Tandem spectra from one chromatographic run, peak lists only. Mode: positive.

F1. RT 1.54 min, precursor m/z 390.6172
116.046	10%
161.050	3%
164.088	9%
194.101	3%
210.098	3%
212.112	17%
213.116	4%
229.139	10%
230.123	100%
231.127	9%
242.087	8%
248.138	12%
307.155	60%
308.159	9%
309.168	5%
318.076	8%
324.075	8%
333.083	3%
337.168	11%
338.093	7%
338.165	4%
347.099	5%
355.177	64%
356.179	9%
373.188	14%
374.192	4%
376.112	8%
385.119	5%

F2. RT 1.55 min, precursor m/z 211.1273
108.046	2%
109.051	7%
110.034	2%
111.068	3%
119.035	2%
121.053	4%
122.058	4%
123.068	2%
135.069	3%
136.077	27%
137.049	3%
137.080	4%
147.069	9%
148.078	4%
149.086	3%
150.058	2%
151.067	1%
151.102	100%
152.105	7%
153.107	2%
155.063	2%
165.083	15%
165.118	5%
166.086	2%
175.067	1%
193.078	6%
193.116	18%
211.127	12%

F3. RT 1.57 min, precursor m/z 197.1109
82.037	5%
83.035	7%
94.039	16%
95.033	4%
106.048	4%
109.051	13%
110.058	11%
121.052	7%
122.060	17%
123.069	13%
135.069	100%
136.077	41%
137.084	22%
144.059	6%
145.054	14%
146.062	33%
147.067	7%
149.085	25%
150.088	7%
151.103	6%
154.053	5%
159.070	14%
160.081	5%
161.087	44%
162.091	5%
179.100	69%
179.135	9%
197.111	11%

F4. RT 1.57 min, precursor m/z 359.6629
86.032	23%
113.046	8%
114.030	20%
122.074	8%
127.062	7%
128.047	11%
130.027	10%
131.058	35%
142.027	23%
145.077	9%
159.056	14%
160.041	12%
164.088	9%
170.073	6%
173.072	11%
182.099	22%
188.084	19%
190.102	6%
197.110	8%
197.148	5%
200.110	100%
201.115	13%
226.100	8%
230.099	8%
285.147	6%
303.158	8%
314.137	5%
317.135	6%

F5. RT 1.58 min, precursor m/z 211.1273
84.054	2%
108.042	1%
109.052	5%
110.034	1%
111.067	2%
122.060	3%
123.068	2%
133.055	2%
135.068	3%
136.077	35%
137.049	1%
137.083	3%
139.100	1%
147.072	2%
149.085	5%
150.058	3%
150.089	2%
151.102	100%
152.104	10%
155.061	2%
165.082	7%
165.118	5%
166.087	2%
169.077	1%
193.086	1%
193.116	17%
194.120	4%
211.127	6%

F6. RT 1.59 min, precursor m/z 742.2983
341.130	3%
369.127	12%
370.129	3%
398.155	2%
426.151	12%
427.152	3%
513.186	6%
524.200	4%
525.192	2%
542.215	3%
552.198	8%
553.205	2%
569.229	2%
570.209	24%
571.216	8%
598.243	3%
680.296	5%
681.299	3%
696.289	3%
697.278	3%
706.269	2%
714.305	11%
715.305	4%
724.282	10%
725.290	4%
726.296	2%
740.320	100%
742.297	68%

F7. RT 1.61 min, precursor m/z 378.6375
86.034	54%
105.044	39%
113.046	27%
128.048	68%
130.027	33%
144.057	27%
147.031	27%
175.066	40%
202.081	34%
218.036	37%
224.032	28%
228.041	29%
237.057	30%
245.044	32%
246.068	32%
255.077	28%
263.087	47%
267.122	27%
279.093	37%
306.099	51%
312.093	70%
326.114	43%
327.103	100%
340.108	38%
363.146	27%
369.123	27%
376.168	28%
377.121	28%

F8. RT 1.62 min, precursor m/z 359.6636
86.032	31%
99.029	9%
113.047	16%
114.031	39%
117.041	9%
122.073	7%
127.063	8%
128.047	25%
130.027	9%
131.059	85%
142.028	17%
145.039	11%
145.076	22%
156.054	7%
159.056	20%
160.042	12%
173.072	9%
182.098	21%
184.052	8%
188.085	31%
200.111	100%
201.113	11%
230.098	10%
285.143	10%
303.155	12%
314.137	8%
317.135	8%
345.169	11%

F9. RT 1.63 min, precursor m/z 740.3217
369.130	3%
370.128	1%
379.139	2%
426.150	3%
485.193	1%
495.175	1%
542.217	2%
546.206	1%
552.205	1%
553.238	1%
569.242	1%
570.211	7%
571.211	1%
620.272	1%
637.257	1%
638.264	1%
680.303	4%
681.304	1%
682.308	1%
696.285	1%
714.302	4%
718.345	2%
719.336	1%
724.285	3%
725.300	1%
737.315	1%
737.815	1%
740.321	100%

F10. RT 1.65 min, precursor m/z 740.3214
128.047	1%
317.133	1%
345.164	1%
369.126	2%
379.136	2%
402.193	1%
426.153	2%
513.186	1%
546.258	1%
547.207	1%
552.197	1%
570.209	4%
571.209	1%
637.247	1%
638.273	1%
680.301	5%
681.299	2%
706.269	1%
714.296	1%
718.328	1%
719.340	1%
720.347	1%
724.285	1%
726.302	1%
737.310	2%
737.815	2%
738.321	1%
740.321	100%

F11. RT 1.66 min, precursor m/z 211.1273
107.036	1%
108.042	3%
109.051	4%
121.052	2%
122.061	3%
123.067	3%
135.069	2%
136.077	29%
137.049	1%
137.081	2%
149.084	2%
150.061	2%
151.102	100%
152.105	8%
155.059	1%
165.081	3%
165.118	7%
193.116	17%
194.116	1%
211.128	8%

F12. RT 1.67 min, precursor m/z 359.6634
86.033	45%
99.030	9%
113.047	16%
114.030	48%
127.065	16%
128.047	24%
130.028	14%
131.059	100%
142.027	21%
145.039	12%
145.076	21%
159.056	13%
160.039	10%
164.084	9%
170.074	10%
173.072	16%
182.099	32%
184.053	11%
188.084	42%
200.110	99%
201.114	12%
226.104	17%
230.098	12%
275.121	10%
285.143	13%
303.155	17%
317.132	9%
345.167	9%

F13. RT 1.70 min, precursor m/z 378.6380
86.033	54%
105.044	20%
128.048	31%
200.110	18%
212.036	18%
218.033	59%
224.034	26%
225.058	24%
226.034	21%
232.060	18%
237.046	18%
238.044	19%
245.055	25%
246.057	19%
249.112	18%
262.077	22%
263.067	24%
265.044	20%
269.084	19%
270.070	26%
291.088	18%
298.100	24%
322.071	42%
327.104	100%
337.132	20%
339.107	19%
340.113	42%
376.185	22%

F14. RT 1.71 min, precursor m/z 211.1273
109.051	4%
111.066	3%
122.058	3%
123.068	3%
125.081	3%
135.071	4%
136.077	30%
137.045	1%
137.081	4%
138.089	2%
139.099	2%
147.070	7%
149.085	2%
150.056	3%
151.066	4%
151.102	100%
152.074	1%
152.105	12%
155.060	2%
165.081	10%
165.117	5%
166.087	2%
169.079	3%
193.078	2%
193.116	21%
194.117	2%
209.151	2%
211.126	15%

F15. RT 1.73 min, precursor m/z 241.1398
109.050	14%
120.056	8%
123.067	9%
135.070	30%
136.075	12%
146.064	7%
147.071	10%
148.078	14%
149.048	9%
149.086	29%
154.089	8%
160.075	9%
161.087	79%
162.094	53%
163.067	8%
163.100	13%
175.104	9%
177.082	37%
177.119	34%
178.087	8%
179.099	29%
180.102	7%
187.105	13%
205.116	100%
206.121	14%
223.127	43%
224.130	7%
241.140	19%

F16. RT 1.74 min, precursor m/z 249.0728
94.039	5%
103.028	4%
104.024	6%
105.044	19%
106.048	7%
120.058	4%
130.042	100%
131.043	11%
132.022	77%
132.056	12%
133.026	6%
140.028	5%
143.047	5%
144.057	5%
146.040	8%
147.040	5%
148.057	6%
157.055	88%
158.039	70%
159.043	8%
159.070	8%
167.040	6%
175.066	16%
176.071	4%
185.052	57%
186.057	5%
203.062	7%
213.049	15%

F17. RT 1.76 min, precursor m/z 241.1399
109.051	6%
121.052	8%
135.069	53%
136.075	12%
146.061	8%
147.071	16%
148.079	15%
149.051	9%
149.086	19%
160.078	8%
161.087	73%
162.094	31%
163.066	7%
163.100	13%
164.076	7%
171.073	6%
175.070	6%
175.104	10%
176.113	9%
177.084	29%
177.120	37%
179.098	25%
187.104	7%
200.113	7%
205.116	100%
206.117	11%
223.129	48%
241.139	9%

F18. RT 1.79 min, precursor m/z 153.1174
111.067	21%
112.071	4%
122.059	3%
123.067	26%
137.085	100%
138.092	51%
153.118	41%

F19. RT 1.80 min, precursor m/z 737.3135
86.032	3%
128.046	4%
145.077	4%
188.087	3%
230.097	4%
275.120	3%
317.137	6%
340.114	3%
345.169	9%
356.150	5%
374.158	7%
379.138	13%
402.191	8%
489.224	6%
546.250	15%
547.248	5%
622.032	3%
677.330	3%
680.296	11%
681.304	6%
682.305	3%
700.322	12%
701.331	3%
718.336	100%
719.341	39%
720.350	9%
726.272	3%
737.312	55%

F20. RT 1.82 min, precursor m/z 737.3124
128.047	5%
131.059	2%
230.096	4%
272.115	2%
303.157	3%
317.136	5%
332.151	3%
345.169	6%
356.148	3%
374.155	4%
379.139	14%
402.192	3%
489.225	5%
517.260	2%
546.249	10%
547.251	4%
574.284	2%
644.015	2%
680.295	8%
681.293	3%
696.266	2%
700.328	8%
718.339	100%
719.341	35%
720.346	10%
722.308	4%
726.290	2%
737.310	42%

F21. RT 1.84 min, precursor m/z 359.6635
86.033	39%
113.046	11%
114.030	30%
117.042	9%
127.063	15%
128.047	26%
131.059	100%
132.062	7%
143.060	7%
145.039	9%
145.074	17%
169.041	10%
170.073	7%
171.057	6%
173.073	18%
184.054	10%
188.085	29%
190.099	8%
226.103	18%
230.098	24%
275.123	9%
285.144	11%
289.137	6%
299.122	8%
303.155	23%
314.134	10%
317.131	6%
345.169	7%

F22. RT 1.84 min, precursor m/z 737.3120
145.074	6%
188.086	3%
230.098	4%
317.133	7%
332.150	4%
345.170	14%
356.146	3%
374.159	9%
379.140	21%
402.191	5%
434.149	3%
489.227	4%
528.247	3%
546.250	14%
547.251	4%
574.276	4%
676.332	7%
680.303	8%
681.318	4%
682.303	3%
700.332	11%
701.322	3%
718.338	100%
719.343	44%
720.346	10%
721.339	3%
726.280	5%
737.310	61%

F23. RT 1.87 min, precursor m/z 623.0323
289.929	5%
331.942	7%
351.952	6%
353.944	4%
393.964	14%
413.971	8%
415.966	10%
455.982	15%
457.975	4%
475.990	16%
477.985	33%
478.989	4%
540.003	83%
541.006	7%
558.016	23%
559.015	4%
623.031	100%

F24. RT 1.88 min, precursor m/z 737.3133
128.049	4%
145.075	3%
173.071	3%
230.096	6%
317.134	5%
340.112	4%
345.164	5%
374.160	12%
379.136	12%
402.198	3%
471.216	3%
489.227	3%
546.203	3%
546.249	16%
547.251	7%
552.204	2%
574.276	2%
676.329	5%
680.296	11%
681.295	6%
700.319	8%
701.324	3%
718.337	100%
719.340	31%
720.347	7%
721.336	2%
722.313	4%
737.313	43%

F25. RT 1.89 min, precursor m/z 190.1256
67.024	14%
69.040	9%
69.999	9%
70.038	8%
71.022	5%
79.026	4%
84.019	5%
84.052	7%
88.013	14%
91.028	5%
92.029	5%
93.044	16%
95.059	67%
96.063	4%
109.078	8%
112.087	100%
113.091	12%
116.035	4%
118.042	6%
126.103	16%
130.100	100%
131.101	7%
135.069	5%
137.073	5%
146.037	7%
147.033	5%
155.089	6%
172.113	14%

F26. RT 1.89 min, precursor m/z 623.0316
290.916	4%
331.944	8%
351.953	4%
393.963	16%
413.971	9%
415.966	10%
455.982	11%
475.991	16%
477.984	24%
540.003	78%
541.007	9%
558.014	23%
623.030	100%

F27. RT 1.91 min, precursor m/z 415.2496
69.040	3%
86.070	3%
88.998	3%
110.038	3%
114.067	10%
127.029	2%
132.008	9%
136.040	4%
137.022	3%
144.008	7%
158.022	3%
162.022	4%
169.113	3%
171.129	6%
188.158	7%
198.143	8%
200.075	100%
201.078	6%
211.127	7%
257.149	3%
266.054	2%
285.132	75%
286.135	9%
297.137	3%
356.207	2%
398.216	3%
400.150	2%
415.249	86%

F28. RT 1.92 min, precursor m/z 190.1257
67.026	7%
69.041	7%
71.021	11%
71.055	3%
77.010	3%
83.043	4%
84.054	3%
88.012	11%
91.030	3%
93.042	7%
94.048	3%
95.022	4%
95.059	100%
96.061	9%
109.076	6%
112.088	66%
115.031	5%
118.039	5%
126.104	16%
130.100	62%
131.101	5%
144.059	6%
144.957	3%
146.042	4%
149.088	3%
154.103	6%
159.075	3%
172.114	4%

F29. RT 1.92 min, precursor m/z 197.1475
79.026	2%
81.030	4%
94.042	3%
96.054	10%
107.036	2%
108.042	15%
109.051	16%
110.057	2%
121.052	9%
122.059	3%
123.068	3%
124.053	2%
129.971	2%
135.068	5%
136.077	100%
137.082	15%
149.085	5%
150.093	2%
151.102	28%
152.108	7%
154.089	29%
155.095	3%
155.953	2%
165.121	2%
179.135	78%
179.994	2%
180.138	6%
197.147	68%

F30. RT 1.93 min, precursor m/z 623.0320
289.931	4%
291.926	4%
331.945	9%
351.951	6%
393.964	16%
413.969	8%
415.963	13%
455.982	15%
457.980	4%
475.989	15%
477.985	29%
540.003	79%
541.005	8%
558.017	21%
623.031	100%

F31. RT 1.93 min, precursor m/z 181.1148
79.026	4%
80.021	8%
94.041	7%
95.037	6%
96.057	6%
97.053	3%
103.027	4%
105.044	3%
111.078	3%
113.939	3%
121.052	11%
122.061	10%
124.077	4%
135.068	25%
136.078	25%
137.049	4%
137.085	100%
138.087	3%
139.063	4%
147.070	7%
148.079	3%
149.087	14%
150.096	6%
152.074	6%
163.102	93%
164.105	14%
165.116	3%
181.114	12%

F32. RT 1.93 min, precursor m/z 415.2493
86.068	3%
112.087	3%
114.068	17%
115.071	3%
126.104	3%
132.006	11%
136.039	9%
144.006	13%
162.021	11%
171.131	9%
172.079	2%
175.067	2%
188.157	12%
198.141	6%
200.075	75%
201.079	11%
209.112	2%
211.128	3%
223.128	2%
255.116	3%
267.074	2%
285.132	100%
286.135	21%
328.215	3%
356.206	2%
397.244	3%
398.217	2%
415.248	90%

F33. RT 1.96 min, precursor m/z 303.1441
76.047	18%
86.068	18%
95.035	13%
100.049	9%
102.065	12%
110.035	9%
130.028	11%
132.006	64%
144.007	48%
152.051	11%
157.057	16%
158.027	15%
158.075	9%
160.057	10%
161.089	10%
178.031	27%
184.077	10%
197.089	10%
200.074	100%
201.077	10%
202.081	12%
203.066	10%
207.081	9%
217.089	14%
220.082	18%
243.096	50%
244.103	11%
301.107	15%

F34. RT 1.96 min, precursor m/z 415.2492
86.069	3%
100.049	3%
112.087	3%
114.067	18%
130.025	3%
131.094	3%
132.007	20%
136.040	20%
144.007	11%
158.025	3%
162.022	13%
163.026	3%
166.065	3%
171.130	12%
172.075	3%
188.158	14%
198.143	6%
200.074	75%
201.076	12%
211.128	4%
255.122	3%
281.088	5%
285.132	91%
286.137	11%
316.151	3%
356.210	6%
387.252	3%
415.249	100%

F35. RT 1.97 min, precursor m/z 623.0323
289.931	5%
290.916	4%
291.927	4%
331.943	8%
351.951	7%
393.964	19%
413.969	10%
415.968	10%
455.984	16%
457.979	6%
475.988	14%
477.985	29%
540.004	74%
541.007	9%
558.015	28%
623.031	100%

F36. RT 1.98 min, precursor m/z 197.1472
69.043	3%
79.025	3%
94.039	5%
95.040	6%
96.054	11%
97.037	3%
103.029	3%
105.022	3%
108.043	13%
109.051	22%
111.959	3%
121.052	17%
123.068	5%
124.070	3%
135.069	3%
136.077	100%
137.080	9%
138.078	3%
151.103	27%
152.108	12%
154.090	39%
155.091	4%
155.956	4%
165.081	3%
179.136	72%
179.991	5%
180.143	7%
197.148	75%

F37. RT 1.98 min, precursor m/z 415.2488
84.056	3%
100.047	4%
114.067	12%
130.027	2%
132.006	13%
136.040	30%
137.042	2%
144.008	9%
162.021	30%
163.026	2%
171.129	9%
182.055	2%
188.157	10%
198.142	11%
200.074	82%
201.077	8%
202.080	3%
211.131	6%
223.131	2%
227.056	2%
237.108	2%
267.121	2%
281.087	8%
285.132	100%
286.135	16%
356.207	8%
397.242	4%
415.249	79%

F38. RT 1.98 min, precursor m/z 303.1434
70.036	9%
76.048	26%
85.002	12%
100.996	15%
103.028	15%
121.039	14%
132.005	56%
133.009	11%
140.013	10%
144.008	41%
157.053	18%
158.023	13%
158.096	12%
169.075	10%
172.076	10%
178.031	54%
179.034	10%
182.060	12%
184.076	13%
185.055	11%
185.077	17%
197.089	16%
200.074	100%
203.065	19%
220.079	21%
221.096	9%
243.098	52%
301.112	15%

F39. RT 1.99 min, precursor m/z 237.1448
95.035	4%
97.034	1%
104.026	1%
120.058	2%
123.064	1%
135.069	2%
136.076	2%
137.085	84%
138.088	7%
147.072	1%
149.086	4%
151.104	1%
161.025	1%
163.101	2%
165.048	2%
170.060	1%
175.069	2%
176.079	1%
177.080	1%
177.121	2%
178.052	2%
179.132	2%
191.136	2%
193.079	1%
194.085	1%
195.093	1%
233.074	1%
237.145	100%

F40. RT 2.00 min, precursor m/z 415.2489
70.037	4%
86.069	3%
100.050	3%
114.066	10%
129.080	3%
131.098	3%
132.007	16%
136.040	42%
144.008	14%
158.025	3%
162.021	30%
163.020	3%
169.117	3%
171.129	8%
188.158	11%
198.141	6%
200.074	83%
201.076	8%
211.129	5%
255.122	2%
257.139	3%
281.086	15%
285.132	100%
286.136	15%
356.208	4%
387.253	4%
398.213	2%
415.248	79%

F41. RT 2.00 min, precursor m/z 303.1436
76.047	28%
85.998	13%
86.068	29%
132.006	47%
144.006	47%
146.037	10%
155.062	12%
157.057	13%
158.025	18%
158.098	13%
167.098	11%
172.075	12%
178.030	41%
185.074	16%
186.086	11%
199.069	11%
200.074	100%
201.074	10%
203.068	12%
218.085	17%
220.078	14%
241.084	10%
243.098	68%
244.103	12%
257.118	13%
269.117	11%
287.125	20%
298.078	13%

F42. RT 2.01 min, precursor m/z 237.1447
84.054	1%
95.034	2%
96.042	5%
97.048	1%
105.042	1%
111.068	2%
115.030	1%
120.056	4%
121.053	2%
122.059	1%
133.011	1%
133.048	1%
136.072	2%
137.085	95%
138.089	8%
149.085	3%
163.103	2%
170.063	1%
177.082	2%
177.119	2%
178.052	3%
179.061	2%
191.025	1%
191.137	1%
194.087	1%
195.096	2%
203.057	1%
237.144	100%

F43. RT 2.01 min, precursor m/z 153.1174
63.987	5%
68.021	3%
95.034	16%
96.041	2%
97.050	3%
109.051	39%
110.059	100%
111.063	5%
119.984	14%
123.068	7%
135.070	8%
137.049	13%
137.084	3%
137.995	19%
138.057	24%
153.118	36%

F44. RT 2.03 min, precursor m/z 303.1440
76.048	22%
84.016	13%
86.069	11%
88.996	11%
95.034	15%
103.030	17%
107.024	12%
121.044	15%
130.042	10%
131.024	11%
132.007	43%
139.065	10%
144.008	58%
151.065	12%
157.056	14%
158.025	33%
158.095	13%
172.076	10%
178.033	17%
181.079	10%
197.091	13%
200.075	100%
201.076	16%
243.098	81%
269.119	11%
287.125	23%
301.105	13%
303.147	12%

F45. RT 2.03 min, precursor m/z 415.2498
88.996	3%
100.050	7%
114.068	9%
120.042	4%
132.008	14%
136.040	97%
137.042	9%
144.008	9%
158.028	3%
162.020	69%
163.022	4%
171.129	9%
188.157	13%
198.143	9%
200.075	74%
201.079	5%
211.126	9%
253.104	3%
255.059	3%
257.132	3%
281.087	29%
282.090	6%
285.133	76%
286.135	18%
356.214	3%
387.253	3%
413.189	4%
415.248	100%

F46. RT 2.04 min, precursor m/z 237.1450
95.033	3%
96.041	2%
120.060	2%
135.036	1%
135.069	2%
137.049	2%
137.085	74%
138.088	10%
146.038	1%
149.086	2%
151.100	1%
163.100	1%
165.047	1%
170.059	1%
176.056	1%
177.086	3%
177.122	1%
178.055	2%
179.136	2%
185.072	1%
191.022	1%
191.136	2%
194.090	2%
195.096	2%
200.097	1%
205.079	1%
235.129	1%
237.144	100%

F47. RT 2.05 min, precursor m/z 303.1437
69.041	11%
76.046	30%
85.002	11%
86.070	21%
103.029	12%
107.025	21%
121.051	13%
131.028	10%
132.006	69%
133.009	10%
139.064	32%
144.006	51%
157.057	20%
158.024	18%
158.097	25%
172.077	17%
178.028	10%
200.074	100%
201.081	14%
203.064	12%
243.099	86%
244.102	11%
257.115	11%
269.113	18%
275.124	14%
287.128	38%
301.111	12%
303.142	10%

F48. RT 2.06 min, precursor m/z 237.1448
84.929	2%
95.033	3%
96.042	2%
117.027	1%
120.055	3%
133.056	2%
134.035	2%
135.069	1%
137.085	99%
138.032	2%
138.088	8%
147.071	1%
149.013	1%
149.085	2%
150.093	2%
157.122	2%
163.068	2%
163.103	3%
165.049	1%
175.067	2%
175.103	1%
177.120	3%
179.135	5%
183.058	3%
191.134	2%
194.086	2%
195.094	3%
237.145	100%

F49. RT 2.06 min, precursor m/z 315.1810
139.064	14%
153.044	10%
177.120	18%
181.077	8%
191.135	12%
195.058	12%
200.111	9%
205.081	10%
219.133	55%
220.135	8%
223.092	26%
233.147	17%
235.127	7%
237.146	37%
249.146	19%
251.088	15%
251.158	8%
261.147	38%
262.146	7%
267.155	10%
269.100	24%
279.158	45%
295.115	9%
297.171	34%
298.173	9%
313.126	16%
313.165	39%
315.181	100%

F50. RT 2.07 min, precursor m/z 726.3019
311.113	3%
341.129	7%
342.118	2%
369.127	19%
381.140	3%
385.143	2%
426.153	15%
427.161	4%
428.153	2%
452.167	8%
469.197	5%
497.186	13%
508.202	3%
509.208	4%
526.219	13%
535.209	3%
553.216	5%
554.213	33%
555.223	10%
556.220	2%
571.232	8%
598.245	5%
655.268	4%
698.303	20%
699.311	8%
708.294	3%
723.267	3%
726.301	100%

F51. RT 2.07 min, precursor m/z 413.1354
84.053	2%
84.999	2%
100.051	3%
105.046	2%
114.069	3%
130.064	2%
136.039	100%
137.042	5%
144.009	2%
162.020	55%
163.022	8%
178.065	2%
184.074	2%
188.155	2%
198.142	3%
200.075	18%
201.077	3%
235.090	2%
252.156	2%
253.096	2%
281.087	32%
282.090	6%
284.032	2%
285.131	12%
297.131	2%
304.164	2%
356.153	2%
411.186	3%

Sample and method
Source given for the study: Several mushrooms species
Instrument: impact HD
Sample: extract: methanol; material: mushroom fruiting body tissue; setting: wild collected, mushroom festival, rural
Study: Mount Pisgah Mushrooms 2019 Samples
Accession: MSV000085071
